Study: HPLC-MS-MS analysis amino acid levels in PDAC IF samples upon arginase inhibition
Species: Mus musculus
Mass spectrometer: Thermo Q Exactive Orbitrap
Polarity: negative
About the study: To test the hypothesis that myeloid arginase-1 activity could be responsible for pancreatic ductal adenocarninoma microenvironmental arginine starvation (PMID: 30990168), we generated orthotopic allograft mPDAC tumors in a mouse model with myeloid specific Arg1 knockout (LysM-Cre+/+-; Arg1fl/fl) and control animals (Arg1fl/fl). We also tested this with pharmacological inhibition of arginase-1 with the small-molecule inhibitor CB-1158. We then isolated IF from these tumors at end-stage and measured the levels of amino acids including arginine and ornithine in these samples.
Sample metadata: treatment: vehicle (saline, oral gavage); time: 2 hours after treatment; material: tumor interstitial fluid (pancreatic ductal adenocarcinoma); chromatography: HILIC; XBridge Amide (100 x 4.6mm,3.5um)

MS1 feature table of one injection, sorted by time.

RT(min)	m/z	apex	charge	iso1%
10.78	219.0074	1.8e4	-	-
10.81	119.0171	7.0e5	-	-
10.81	103.0400	5.1e5	-	-
10.81	208.9859	2.4e5	1	7
10.81	158.9119	2.3e5	-	-
10.81	135.0299	6.7e4	-	-
10.81	133.0195	3.1e4	-	-
10.81	228.0644	3.0e4	-	-
10.81	130.0924	2.5e4	-	-
10.81	188.0201	2.1e4	-	-
10.81	117.9287	2.0e4	-	-
10.81	346.0559	1.8e4	-	-
10.83	141.0125	1.8e5	-	-
10.83	156.9854	4.3e4	-	-
10.83	123.0565	2.0e4	-	-
10.88	215.0328	1.3e5	-	-
10.88	96.9601	1.8e4	-	-
10.91	98.9718	7.3e5	-	-
10.91	89.0017	9.3e4	-	-
10.93	254.0154	3.4e4	-	-
10.93	119.0728	2.1e4	-	-
10.93	138.0564	2.1e4	-	-
10.96	89.0340	7.3e4	-	-
10.96	130.0919	2.5e4	-	-
10.96	236.0048	2.3e4	-	-
10.96	61.9899	1.8e4	-	-
10.99	168.0432	4.6e5	1	6
10.99	226.9965	4.5e5	-	-
10.99	228.9934	1.6e5	-	-
10.99	135.0299	7.9e4	-	-
10.99	89.0148	7.0e4	-	-
10.99	145.0144	5.7e4	-	-
10.99	270.7784	3.1e4	-	-
10.99	203.0232	2.6e4	-	-
10.99	96.0092	1.7e4	-	-
11.01	103.0400	5.2e5	-	-
11.01	218.0355	6.3e4	-	-
11.01	194.9466	5.4e4	-	-
11.01	122.0248	4.6e4	-	-
11.01	270.9350	2.2e4	-	-
11.01	356.1039	2.2e4	-	-
11.01	219.0073	1.9e4	-	-
11.03	122.0856	5.5e5	-	-
11.03	141.0625	5.8e4	-	-
11.03	97.9751	1.8e4	-	-
11.11	89.0346	6.7e4	-	-
11.11	122.0248	4.5e4	-	-
11.11	130.0593	1.7e4	-	-
11.14	89.0560	9.1e4	-	-
11.14	114.9363	4.8e4	-	-
11.14	141.0785	4.5e4	-	-
11.14	174.9471	4.3e4	-	-
11.14	137.0245	3.9e4	-	-
11.14	180.8403	2.7e4	-	-
11.16	78.9593	1.5e5	-	-
11.16	268.7789	3.5e4	-	-
11.16	140.9865	3.0e4	-	-
11.16	133.0194	2.4e4	-	-
11.16	188.0201	2.1e4	-	-
11.16	155.0085	1.9e4	-	-
11.19	101.0243	8.0e5	-	-
11.19	132.9545	3.1e4	-	-
11.19	220.0324	2.5e4	-	-
11.19	121.0137	2.4e4	-	-
11.26	178.8435	3.2e4	-	-
11.26	136.1013	3.0e4	-	-
11.29	173.0044	2.3e5	-	-
11.29	92.0346	1.0e5	-	-
11.29	89.0021	9.5e4	-	-
11.29	314.9803	4.4e4	-	-
11.29	156.9843	3.5e4	-	-
11.29	119.0717	2.0e4	-	-
11.31	227.9998	3.2e4	-	-
11.31	130.0923	2.4e4	-	-
11.31	105.9604	1.9e4	-	-
11.31	434.2667	1.7e4	-	-
11.34	142.9986	1.4e5	-	-
11.34	154.9283	3.9e4	-	-
11.34	60.0198	2.9e4	-	-
11.34	180.9412	2.3e4	-	-
11.34	235.9738	1.9e4	-	-
11.34	194.9557	1.9e4	-	-
11.34	125.0181	1.7e4	-	-
11.39	340.0573	3.2e4	-	-
11.42	136.8917	1.4e5	-	-
11.42	137.0246	4.6e4	-	-
11.42	202.9875	3.4e4	-	-
11.42	122.9854	2.7e4	-	-
11.42	133.0195	2.1e4	-	-
11.42	119.0727	2.0e4	-	-
11.42	108.0295	1.8e4	-	-
11.44	134.8948	4.5e5	-	-
11.44	176.9494	1.6e5	-	-
11.44	178.9451	1.4e5	-	-
11.44	135.8948	5.7e4	-	-
11.44	141.0624	3.7e4	-	-
11.44	214.9223	3.0e4	-	-
11.44	296.9374	2.7e4	-	-
11.44	290.9038	2.7e4	-	-
11.44	119.0307	2.6e4	-	-
11.44	254.9742	2.3e4	-	-
11.44	280.0358	2.1e4	-	-
11.47	198.9086	1.1e5	-	-
11.47	100.9687	2.9e4	-	-
11.47	141.0801	2.7e4	-	-
11.47	211.9311	2.5e4	-	-
11.47	141.0070	2.4e4	-	-
11.47	200.9858	2.4e4	-	-
11.47	88.9885	2.3e4	-	-
11.49	238.9116	5.2e4	-	-
11.49	201.1358	4.9e4	-	-
11.49	236.9160	4.5e4	-	-
11.49	298.9327	2.5e4	-	-
11.49	137.8920	1.8e4	-	-
11.52	119.0171	6.9e5	-	-
11.52	100.0404	1.8e4	-	-
11.54	74.0249	5.4e5	-	-
11.54	103.0400	5.0e5	-	-
11.54	260.9525	1.8e4	-	-
11.57	89.0013	8.2e4	-	-
11.57	140.9864	3.6e4	-	-
11.60	114.9362	5.4e4	-	-
11.60	178.8402	2.1e4	-	-
11.60	133.0191	2.0e4	-	-
11.60	97.9758	1.8e4	-	-
11.62	119.0171	6.9e5	-	-
11.62	158.9931	2.0e5	-	-
11.62	89.0335	5.3e4	-	-
11.62	176.8435	5.2e4	-	-
11.62	99.9714	4.9e4	-	-
11.62	330.9559	3.3e4	-	-
11.62	294.9418	2.7e4	-	-
11.62	292.8993	2.6e4	-	-
11.62	132.9002	2.6e4	-	-
11.62	130.0926	2.4e4	-	-
11.62	218.1115	1.8e4	-	-
11.65	234.9205	3.5e4	-	-
11.65	132.9545	2.7e4	-	-
11.65	222.9681	2.0e4	-	-
11.65	177.9490	1.8e4	-	-
11.67	141.0125	7.8e4	-	-
11.67	135.0298	6.6e4	-	-
11.67	310.9023	2.8e4	-	-
11.70	89.0019	8.7e4	-	-
11.70	114.9363	4.6e4	-	-
11.70	125.9003	4.3e4	-	-
11.70	119.0316	2.0e4	-	-
11.72	133.0103	2.9e4	-	-
11.72	88.0380	2.0e4	-	-
11.75	113.0358	2.0e4	-	-
11.77	170.9024	2.6e4	-	-
11.80	125.9002	4.3e4	-	-
11.82	131.0774	3.5e4	-	-
11.82	189.0412	2.0e4	-	-
11.85	101.0244	8.5e5	-	-
11.85	138.0877	3.4e5	-	-
11.85	131.0905	1.5e5	-	-
11.85	154.0623	1.4e5	-	-
11.85	223.0711	5.1e4	-	-
11.85	131.0460	2.5e4	-	-
11.87	114.0561	8.7e5	-	-
11.87	134.0178	1.9e5	-	-
11.87	138.0854	1.5e5	-	-
11.87	114.9363	5.3e4	-	-
11.87	214.0234	3.8e4	-	-
11.87	121.0140	2.5e4	-	-
11.87	219.0934	2.4e4	-	-
11.89	138.1373	1.5e5	-	-
11.89	135.0301	1.1e5	-	-
11.89	61.9895	4.4e4	-	-
11.89	118.0412	2.4e4	-	-
11.89	120.0127	1.9e4	-	-
11.89	173.1184	1.9e4	-	-
11.92	138.1056	6.5e4	-	-
11.92	318.0740	5.7e4	-	-
11.92	89.0369	3.6e4	-	-
11.92	167.0210	3.0e4	-	-
11.92	206.0810	2.2e4	-	-
11.94	138.1524	1.4e5	-	-
11.94	212.0260	1.0e5	-	-
11.94	138.1038	6.3e4	-	-
11.94	198.0492	5.2e4	-	-
11.94	136.0870	3.3e4	-	-
11.94	131.0787	3.0e4	-	-
11.94	136.1015	2.6e4	-	-
11.94	136.0932	2.5e4	-	-
11.94	313.0585	2.3e4	-	-
11.94	138.1201	2.3e4	-	-
11.94	258.0522	2.3e4	-	-
11.94	140.9715	2.1e4	-	-
11.94	132.9575	1.9e4	-	-
11.94	96.0092	1.8e4	-	-
11.97	119.0171	6.9e5	-	-
11.97	236.0705	6.5e5	-	-
11.97	73.0296	4.0e5	-	-
11.97	312.0589	2.0e5	-	-
11.97	196.0520	1.7e5	-	-
11.97	315.1503	1.1e5	-	-
11.97	299.1764	8.8e4	-	-
11.97	146.0458	7.1e4	-	-
11.97	321.1599	7.0e4	-	-
11.97	213.0857	6.7e4	-	-
11.97	354.1062	6.6e4	-	-
11.97	229.0596	5.8e4	-	-
11.97	135.0185	4.6e4	-	-
11.97	302.0999	4.0e4	-	-
11.97	375.1630	3.3e4	-	-
11.97	397.1538	3.0e4	-	-
11.97	274.0263	2.7e4	-	-
11.97	235.0669	2.5e4	-	-
11.97	292.1654	2.4e4	-	-
11.97	294.0292	2.3e4	-	-
11.97	314.0557	2.1e4	-	-
11.97	187.1202	2.0e4	-	-
11.97	115.0209	1.8e4	-	-
11.97	308.1396	1.7e4	-	-
11.99	220.0966	7.1e5	1	3
11.99	137.0965	5.8e5	1	18
11.99	195.0511	3.4e5	-	-
11.99	234.0813	2.8e5	-	-
11.99	163.0736	1.7e5	-	-
11.99	130.0511	1.6e5	-	-
11.99	296.0828	1.2e5	-	-
11.99	276.1284	8.2e4	-	-
11.99	209.0303	5.9e4	-	-
11.99	89.0438	5.6e4	-	-
11.99	238.0684	4.5e4	-	-
11.99	258.1178	3.0e4	-	-
11.99	227.0706	2.1e4	-	-
11.99	159.0858	1.8e4	-	-
11.99	140.9862	1.7e4	-	-
12.02	189.1246	1.6e5	-	-
12.02	174.0701	3.7e4	-	-
12.02	334.0480	3.1e4	-	-
12.02	178.0862	2.8e4	-	-
12.02	151.0401	2.2e4	-	-
12.04	138.0748	1.0e5	-	-
12.04	132.0797	4.3e4	-	-
12.04	138.8520	3.0e4	-	-
12.04	137.3410	2.9e4	-	-
12.04	138.4285	1.9e4	-	-
12.06	74.0249	5.1e5	-	-
12.06	132.0305	6.0e4	-	-
12.06	138.0831	5.9e4	-	-
12.06	114.9363	5.3e4	-	-
12.06	141.0112	5.3e4	-	-
12.06	238.8917	3.0e4	-	-
12.06	277.1943	2.6e4	-	-
12.06	149.0609	1.8e4	-	-
12.06	285.2710	1.8e4	-	-
12.09	124.9994	4.1e4	-	-
12.09	137.9222	3.7e4	-	-
12.09	257.1143	2.6e4	-	-
12.11	119.0394	2.6e4	-	-
12.11	185.0457	2.0e4	-	-
12.14	165.0406	6.2e4	-	-
12.14	138.0348	5.7e4	-	-
12.14	130.0924	2.5e4	-	-
12.14	322.1550	2.4e4	-	-
12.14	140.9852	2.2e4	-	-
12.14	149.0455	2.1e4	-	-
12.14	336.0953	1.7e4	-	-
12.16	119.0171	6.8e5	-	-
12.16	89.0438	6.3e4	-	-
12.16	121.0134	2.4e4	-	-
12.16	221.0865	2.0e4	-	-
12.16	123.0273	2.0e4	-	-
12.19	138.1378	1.2e5	-	-
12.19	306.1810	3.0e4	-	-
12.19	241.0714	2.9e4	-	-
12.19	155.1165	1.8e4	-	-
12.21	90.0279	8.6e5	-	-
12.21	152.1092	1.7e5	-	-
12.21	89.0477	9.3e4	-	-
12.21	145.0920	7.7e4	-	-
12.21	89.0343	5.5e4	-	-
12.21	265.1157	5.4e4	-	-
12.21	219.0891	5.2e4	-	-
12.21	145.1456	3.9e4	-	-
12.21	251.0895	3.6e4	-	-
12.21	219.0308	2.4e4	-	-
12.21	145.1181	2.4e4	-	-
12.24	138.0969	5.8e5	-	-
12.24	138.1005	2.6e5	-	-
12.24	243.0752	1.4e5	-	-
12.24	135.0300	1.2e5	-	-
12.24	241.0861	6.6e4	-	-
12.24	281.0898	6.5e4	-	-
12.24	152.1154	5.5e4	-	-
12.24	319.0638	5.0e4	-	-
12.24	227.2018	3.4e4	-	-
12.24	247.1663	3.0e4	-	-
12.24	85.0082	2.9e4	-	-
12.24	153.1181	2.8e4	-	-
12.24	161.0933	2.8e4	-	-
12.24	268.9013	2.5e4	-	-
12.24	371.1052	2.1e4	-	-
12.24	283.1330	2.1e4	-	-
12.26	173.1045	8.1e4	-	-
12.26	89.0438	6.1e4	-	-
12.26	203.0568	4.5e4	-	-
12.26	156.9843	3.2e4	-	-
12.26	133.0091	3.1e4	-	-
12.26	307.1513	3.1e4	-	-
12.26	327.0777	1.9e4	-	-
12.26	124.0196	1.8e4	-	-
12.28	130.0511	1.7e5	-	-
12.28	227.1014	1.4e5	-	-
12.28	138.1384	8.2e4	-	-
12.28	146.0956	7.7e4	-	-
12.28	138.0764	5.0e4	-	-
12.28	257.0452	3.2e4	-	-
12.28	133.0191	2.5e4	-	-
12.28	130.0227	2.3e4	-	-
12.28	121.0136	2.3e4	-	-
12.28	141.0244	2.1e4	-	-
12.28	165.0891	2.1e4	-	-
12.31	90.0281	8.3e5	-	-
12.31	182.1094	1.1e5	-	-
12.31	114.9363	5.2e4	-	-
12.31	125.9003	5.0e4	-	-
12.31	192.0233	4.4e4	-	-
12.31	235.1155	4.3e4	-	-
12.31	182.1156	3.7e4	-	-
12.31	145.1625	3.5e4	-	-
12.31	145.0887	2.0e4	-	-
12.31	123.0565	1.9e4	-	-
12.31	230.0758	1.9e4	-	-
12.31	151.0400	1.8e4	-	-
12.33	159.1140	3.2e5	1	7
12.33	163.0249	3.4e4	-	-
12.33	303.0876	2.8e4	-	-
12.33	76.9702	2.3e4	-	-
12.33	269.2487	2.2e4	-	-
12.33	292.9458	1.9e4	-	-
12.33	148.0335	1.9e4	-	-
12.36	98.9718	6.5e5	-	-
12.36	145.0782	2.2e4	-	-
12.38	87.0091	4.2e5	-	-
12.38	89.0153	5.9e4	-	-
12.41	89.0462	7.8e4	-	-
12.41	138.1543	4.9e4	-	-
12.41	145.0347	2.0e4	-	-
12.43	61.0203	3.5e4	-	-
12.43	145.1461	2.5e4	-	-
12.43	115.0209	1.8e4	-	-
12.46	74.0249	4.4e5	-	-
12.46	89.0554	8.9e4	-	-
12.46	89.0341	5.7e4	-	-
12.46	125.9000	5.2e4	-	-
12.46	89.0365	4.7e4	-	-
12.46	141.0786	2.7e4	-	-
12.46	133.0194	1.7e4	-	-
12.48	130.0922	2.2e4	-	-
12.48	119.0394	2.2e4	-	-
12.51	238.0686	1.8e4	-	-
12.53	98.9718	7.1e5	-	-
12.53	141.0227	6.0e4	-	-
12.53	141.0244	2.5e4	-	-
12.53	140.9564	2.0e4	-	-
12.56	119.0171	6.7e5	-	-
12.56	89.0563	7.4e4	-	-
12.56	141.0116	6.0e4	-	-
12.56	142.9987	6.0e4	-	-
12.56	141.0112	5.8e4	-	-
12.56	60.0199	3.2e4	-	-
12.58	125.9003	4.5e4	-	-
12.58	121.0136	2.4e4	-	-
12.58	270.9350	2.1e4	-	-
12.58	124.0016	1.8e4	-	-
12.63	88.9938	8.7e4	-	-
12.63	88.0394	3.7e4	-	-
12.63	140.9717	2.4e4	-	-
12.63	100.9687	2.2e4	-	-
12.66	61.0201	3.2e4	-	-
12.68	89.0014	8.4e4	-	-
12.68	89.0150	6.1e4	-	-
12.76	90.0279	8.6e5	-	-
12.76	119.0171	6.7e5	-	-
12.76	323.1465	2.6e4	-	-
12.76	445.1872	2.2e4	-	-
12.78	101.0244	7.8e5	-	-
12.81	125.9001	4.6e4	-	-
12.81	61.0202	3.9e4	-	-
12.81	156.9842	3.2e4	-	-
12.83	140.9862	2.7e4	-	-
12.86	89.0374	3.9e4	-	-
12.86	75.0283	2.2e4	-	-
12.89	89.0024	8.8e4	-	-
12.89	89.0349	6.0e4	-	-
12.91	119.0171	6.7e5	-	-
12.91	60.0197	2.9e4	-	-
12.94	89.0372	3.9e4	-	-
12.94	311.1689	1.9e4	-	-
12.96	89.4174	1.9e4	-	-
12.96	88.6348	1.7e4	-	-
12.99	98.9719	5.5e5	-	-
12.99	173.1297	1.9e4	-	-
13.01	103.0400	5.3e5	-	-
13.01	176.9494	1.5e5	-	-
